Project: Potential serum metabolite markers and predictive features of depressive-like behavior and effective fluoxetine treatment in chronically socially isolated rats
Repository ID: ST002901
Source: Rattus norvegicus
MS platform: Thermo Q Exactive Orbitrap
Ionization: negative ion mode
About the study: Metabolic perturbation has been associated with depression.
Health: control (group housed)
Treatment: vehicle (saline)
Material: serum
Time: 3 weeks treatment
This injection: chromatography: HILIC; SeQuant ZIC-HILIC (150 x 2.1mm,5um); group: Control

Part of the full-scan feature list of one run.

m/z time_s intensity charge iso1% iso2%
310.931 262 1.0e4 - - -
117.930 262 1.0e4 - - -
297.153 262 9.9e3 - - -
155.003 265 1.1e5 1 14 -
140.011 265 8.5e4 - - -
273.042 265 4.9e4 - - -
231.099 265 3.9e4 - - -
245.114 265 1.5e4 - - -
121.041 265 1.4e4 - - -
227.998 268 3.5e5 1 11 -
91.004 268 3.3e5 - - -
390.068 268 1.2e5 1 17 -
711.301 268 1.2e5 1 50 -
335.135 268 1.1e5 1 15 -
297.119 268 5.9e4 - - -
377.145 268 5.8e4 - - -
503.104 268 3.9e4 - - -
363.049 268 3.8e4 - - -
405.213 268 2.7e4 - - -
287.091 268 2.5e4 - - -
733.281 268 2.3e4 - - -
175.033 268 1.7e4 - - -
253.093 268 1.4e4 - - -
92.975 268 1.2e4 - - -
211.991 272 1.7e5 - - -
176.057 272 1.2e5 - - -
79.956 272 1.1e5 - - -
246.008 272 9.5e4 - - -
548.144 272 8.2e4 - - -
89.047 272 8.1e4 - - -
199.039 272 6.4e4 - - -
209.067 272 6.0e4 - - -
677.106 272 6.0e4 - - -
441.007 272 4.6e4 - - -
151.041 272 3.7e4 - - -
590.155 272 3.7e4 - - -
429.991 272 3.6e4 - - -
80.965 272 3.6e4 - - -
303.018 272 3.5e4 - - -
269.961 272 3.5e4 - - -
581.333 272 2.9e4 - - -
233.048 272 2.6e4 - - -
453.007 272 2.4e4 - - -
118.006 272 1.7e4 - - -
211.029 272 1.5e4 - - -
272.046 272 1.3e4 - - -
540.082 275 5.1e5 1 29 6
134.896 275 3.5e5 - - -
136.893 275 7.2e4 - - -
157.015 275 7.1e4 - - -
483.119 275 3.2e4 - - -
409.023 275 2.7e4 - - -
267.072 275 2.7e4 - - -
211.967 275 2.5e4 - - -
558.165 275 2.0e4 - - -
195.034 275 1.9e4 - - -
240.980 275 1.8e4 - - -
361.150 275 1.7e4 - - -
311.927 275 1.6e4 - - -
201.803 275 1.4e4 - - -
329.969 275 1.2e4 - - -
442.038 278 3.3e5 1 20 8
132.047 278 2.7e5 - - -
79.957 278 1.9e5 - - -
496.274 278 1.6e5 1 37 -
638.022 278 1.1e5 1 33 -
162.840 278 1.1e5 - - -
160.843 278 9.5e4 - - -
709.283 278 7.6e4 1 32 -
345.055 278 5.3e4 - - -
80.966 278 5.3e4 - - -
205.072 278 4.9e4 - - -
327.044 278 4.8e4 - - -
470.069 278 4.0e4 - - -
677.031 278 4.0e4 1 39 -
74.678 278 3.8e4 - - -
276.018 278 3.4e4 - - -
279.989 278 3.3e4 - - -
718.521 278 3.3e4 - - -
135.896 278 3.0e4 - - -
360.039 278 2.6e4 - - -
389.066 278 2.6e4 - - -
498.100 278 2.3e4 - - -
310.116 278 2.3e4 - - -
164.837 278 2.2e4 - - -
210.995 278 1.8e4 - - -
398.936 278 1.8e4 - - -
179.884 278 1.6e4 - - -
68.014 278 9.2e3 - - -
229.977 282 4.1e5 1 9 6
655.048 282 3.7e5 1 30 15
446.994 282 2.6e5 1 25 10
388.034 282 2.1e5 1 18 -
79.957 282 1.5e5 - - -
445.002 282 5.6e4 - - -
212.020 282 4.2e4 - - -
885.084 282 2.9e4 - - -
150.021 282 2.5e4 - - -
132.901 282 2.2e4 - - -
511.255 282 1.9e4 - - -
